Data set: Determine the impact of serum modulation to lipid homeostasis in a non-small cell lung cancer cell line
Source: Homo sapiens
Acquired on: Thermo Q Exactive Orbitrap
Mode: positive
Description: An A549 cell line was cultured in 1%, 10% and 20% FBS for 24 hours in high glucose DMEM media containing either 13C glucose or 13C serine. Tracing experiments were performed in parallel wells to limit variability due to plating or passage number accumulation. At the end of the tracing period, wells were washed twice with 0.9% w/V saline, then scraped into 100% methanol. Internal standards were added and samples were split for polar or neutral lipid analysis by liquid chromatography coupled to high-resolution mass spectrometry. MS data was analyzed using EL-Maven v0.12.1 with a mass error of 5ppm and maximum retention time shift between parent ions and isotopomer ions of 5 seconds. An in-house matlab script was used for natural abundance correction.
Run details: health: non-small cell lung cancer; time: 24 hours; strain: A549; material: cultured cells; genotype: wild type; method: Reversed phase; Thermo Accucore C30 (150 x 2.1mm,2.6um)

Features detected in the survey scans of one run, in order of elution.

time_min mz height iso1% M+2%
21.34 618.591 1.7e5 - -
21.34 608.558 1.6e5 40 -
21.34 603.604 1.3e5 - -
21.34 616.585 1.2e5 - -
21.34 595.606 1.2e5 - -
21.34 608.635 1.1e5 - -
21.34 602.629 1.0e5 - -
21.36 829.716 4.2e5 - -
21.37 1100.312 1.2e5 - -
21.38 1100.812 3.4e5 149 -
21.38 1217.388 1.7e5 108 58
21.38 1378.403 1.0e5 120 -
21.39 1216.385 1.3e5 - -
21.40 830.720 2.1e5 75 -
21.42 835.680 1.6e5 - -
21.44 830.664 3.6e5 56 59
21.44 688.680 2.4e5 - -
21.44 834.677 1.8e5 - -
21.44 696.707 1.1e5 63 77
21.45 654.658 1.1e6 41 77
21.45 662.685 8.8e5 47 100
21.45 666.698 7.3e5 43 74
21.45 658.671 6.1e5 47 -
21.45 632.634 5.5e5 49 55
21.45 672.626 5.0e5 50 71
21.45 636.646 3.8e5 38 -
21.45 676.640 3.4e5 43 70
21.45 684.666 2.8e5 46 95
21.45 644.674 2.7e5 47 107
21.45 642.667 2.6e5 61 -
21.45 648.686 2.5e5 44 -
21.45 674.724 2.2e5 47 77
21.45 836.683 1.3e5 - -
21.46 660.678 7.3e5 46 -
21.46 670.712 3.2e5 51 79
21.46 638.653 2.5e5 52 77
21.46 680.653 2.4e5 45 93
21.46 605.598 1.7e5 - -
21.46 678.738 1.2e5 - -
21.47 690.687 1.6e5 48 86
21.47 630.332 1.4e5 - -
21.49 820.847 1.3e5 65 -
21.51 1137.822 3.1e5 130 -
21.51 1137.320 1.2e5 - -
21.52 1138.819 5.2e5 90 -
21.52 737.572 1.9e5 42 -
21.53 732.617 7.4e5 50 -
21.54 800.715 1.0e5 - -
21.55 702.594 2.2e5 45 -
21.55 554.551 1.2e5 - -
21.56 737.551 4.2e5 46 -
21.56 716.621 2.7e5 37 -
21.57 1290.405 1.3e5 110 -
21.58 902.739 2.8e5 - -
21.60 898.726 3.2e5 65 60
21.62 796.702 4.0e5 59 -
21.63 1174.331 1.2e5 193 -
21.64 903.743 3.2e5 69 74
21.65 790.837 1.9e5 59 -
21.67 652.661 1.7e5 53 27
21.67 907.755 1.7e5 - -
21.68 901.736 3.3e5 - -
21.71 844.735 2.0e5 - -
21.72 531.525 1.3e5 45 -
21.72 554.534 1.3e5 - -
21.72 505.496 1.0e5 - -
21.73 830.699 1.8e5 53 -
21.74 843.732 3.4e5 - -
21.74 1214.837 1.7e5 - -
21.74 885.754 1.1e5 - -
21.75 887.760 1.2e5 - -
21.75 845.738 1.0e5 - -
21.76 1215.336 1.2e5 - -
21.78 1213.838 3.0e5 84 -
21.78 878.731 1.8e5 - -
21.78 1365.423 1.2e5 100 71
21.79 872.710 2.5e5 - -
21.79 889.767 1.1e5 56 -
21.80 874.717 1.6e5 - -
21.82 879.733 2.1e5 52 68
21.83 875.721 2.5e5 - -
21.83 612.593 1.4e5 43 -
21.84 589.517 3.2e5 46 -
21.84 311.294 2.1e5 - -
21.85 561.573 2.1e5 - -
21.85 283.263 1.5e5 - -
21.86 1251.847 2.0e5 - -
21.86 725.676 1.3e5 - -
21.86 727.682 1.3e5 54 99
21.87 1252.346 1.3e5 76 -
21.87 219.195 1.2e5 - -
21.88 877.727 2.5e5 - -
21.89 876.724 2.0e5 - -
21.90 712.645 8.7e5 41 9
21.90 969.765 3.3e5 75 -
21.90 943.749 1.2e5 60 -
21.91 717.600 1.2e5 52 -
21.91 966.754 1.1e5 75 -
21.97 887.689 2.1e5 66 -
21.97 636.665 1.6e5 45 33
22.00 995.779 1.1e5 55 -
22.01 842.725 1.7e5 - -
22.03 600.557 1.3e5 - -
22.12 945.764 1.3e5 73 -
22.13 1322.867 1.6e5 152 -
22.13 545.540 1.1e5 - -
22.14 971.780 2.3e5 - -
22.14 522.561 1.4e5 - -
22.14 574.558 1.1e5 - -
22.14 275.258 1.1e5 - -
22.16 752.621 2.2e5 51 -
22.17 512.472 8.7e5 30 -
22.17 486.456 4.7e5 31 -
22.17 500.472 4.0e5 33 -
22.17 730.685 2.5e5 - -
22.17 866.723 1.2e5 - -
22.18 756.701 4.5e5 - -
22.18 778.636 4.3e5 49 -
22.18 972.782 1.4e5 - -
22.19 869.733 2.8e5 69 -
22.19 875.752 1.3e5 72 -
22.20 877.759 1.7e5 53 74
22.20 832.884 1.4e5 64 -
22.22 895.749 3.8e5 63 -
22.22 892.740 1.3e5 70 -
22.23 633.629 1.2e5 - -
22.24 1359.878 1.0e5 204 -
22.33 921.765 1.6e5 - -
22.36 365.105 1.0e5 - -
22.37 1398.886 1.2e5 - -
22.39 582.564 1.2e5 - -
22.44 753.706 1.1e5 57 103
22.44 759.727 1.1e5 - -
22.47 745.707 3.0e5 51 -
22.49 883.749 1.3e5 - -
22.50 994.785 5.8e5 76 42
22.50 977.800 3.1e5 76 -
22.50 968.770 3.1e5 74 -
22.50 983.820 2.9e5 57 48
22.50 1002.750 1.7e5 66 42
22.51 971.780 1.1e6 60 34
22.51 979.807 4.1e5 67 100
22.51 976.736 1.1e5 71 -
22.52 533.528 1.0e5 - -
22.52 795.718 1.0e5 55 -
22.53 976.798 1.7e5 - -
22.54 617.547 1.4e5 46 -
22.55 740.676 9.1e5 44 -
22.55 311.294 1.9e5 - -
22.55 922.769 1.1e5 - -
22.56 612.592 7.8e5 35 8
22.56 745.631 1.3e5 48 -
22.57 909.768 1.6e5 66 -
22.58 742.682 1.1e5 - -
22.58 329.211 1.1e5 - -
22.68 906.760 1.4e5 - -
22.68 902.748 1.3e5 - -
22.68 755.694 1.0e5 - -
22.69 901.744 1.2e5 - -
22.70 908.768 1.1e5 - -
22.71 874.931 1.1e5 - -
22.72 944.769 1.8e5 67 -
22.72 1004.766 1.5e5 53 43
22.73 996.801 4.5e5 75 47
22.74 973.795 8.9e5 70 44
22.74 970.785 5.0e5 62 -
22.74 981.822 3.0e5 72 94
22.74 977.808 2.1e5 62 104
22.74 903.751 1.9e5 83 101
22.74 948.783 1.7e5 - -
22.74 733.550 1.5e5 - -
22.75 540.503 7.5e5 37 -
22.75 985.835 2.1e5 50 54
22.75 907.764 1.6e5 - -
22.75 589.602 1.5e5 - -
22.75 978.750 1.0e5 71 -
22.76 806.668 4.8e5 61 19
22.76 500.472 2.2e5 32 -
22.76 1036.261 1.1e5 - -
22.77 784.732 5.8e5 - -
22.77 900.741 1.9e5 - -
22.77 789.688 1.0e5 - -
22.78 931.806 4.6e5 70 104
22.78 928.735 4.0e5 59 36
22.78 929.799 3.4e5 75 -
22.78 885.763 1.4e5 70 -
22.78 1280.350 1.0e5 - -
22.79 902.719 2.8e5 63 36
22.79 925.725 1.8e5 - -
22.79 919.837 1.7e5 44 56
22.80 903.786 1.0e6 75 -
22.80 901.779 6.6e5 77 -
22.80 935.820 3.6e5 55 62
22.80 893.761 1.2e5 - -
22.80 939.834 1.1e5 - -
22.80 891.755 1.0e5 - -
22.81 871.749 5.5e5 60 -
22.81 885.672 5.3e5 62 20
22.81 879.776 5.1e5 68 103
22.81 911.812 4.4e5 54 60
